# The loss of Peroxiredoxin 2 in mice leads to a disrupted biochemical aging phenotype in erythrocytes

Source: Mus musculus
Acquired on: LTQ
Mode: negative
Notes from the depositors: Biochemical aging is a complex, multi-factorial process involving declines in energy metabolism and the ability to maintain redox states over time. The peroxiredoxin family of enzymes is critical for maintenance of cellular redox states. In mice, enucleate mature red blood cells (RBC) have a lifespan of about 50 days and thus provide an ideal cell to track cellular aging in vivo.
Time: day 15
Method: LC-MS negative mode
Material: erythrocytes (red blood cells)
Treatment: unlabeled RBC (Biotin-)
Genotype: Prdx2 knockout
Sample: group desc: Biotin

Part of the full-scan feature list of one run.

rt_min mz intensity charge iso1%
5.97 740.4 2.8e3 - -
5.97 362.5 2.7e3 - -
5.97 725.3 2.1e3 - -
5.98 693.9 1.2e4 - -
5.98 805.7 1.1e4 - -
5.98 407.7 8.1e3 - -
5.98 696.0 5.8e3 1 44
5.98 654.7 5.2e3 - -
5.98 612.0 4.8e3 - -
5.98 676.0 4.6e3 - -
5.98 863.7 4.3e3 - -
5.98 566.6 3.4e3 - -
5.98 749.6 3.3e3 - -
5.98 772.8 3.2e3 - -
5.98 880.9 3.1e3 - -
5.98 918.0 2.3e3 - -
5.99 847.8 8.9e3 - -
5.99 692.8 8.2e3 - -
5.99 666.8 7.8e3 - -
5.99 680.1 6.0e3 - -
5.99 878.2 6.0e3 - -
5.99 111.2 5.8e3 - -
5.99 431.5 4.5e3 - -
5.99 613.1 4.1e3 - -
5.99 440.5 3.7e3 - -
5.99 523.4 3.5e3 - -
5.99 399.8 6.7e3 - -
5.99 353.2 6.7e3 - -
5.99 746.4 6.0e3 - -
5.99 738.5 5.8e3 - -
5.99 128.2 4.5e3 - -
5.99 592.0 4.4e3 - -
5.99 370.7 3.5e3 - -
5.99 435.3 3.4e3 - -
5.99 306.4 2.4e3 - -
6.00 400.9 1.1e4 - -
6.00 252.5 8.6e3 - -
6.00 465.5 7.4e3 - -
6.00 393.1 6.9e3 - -
6.00 357.2 6.6e3 - -
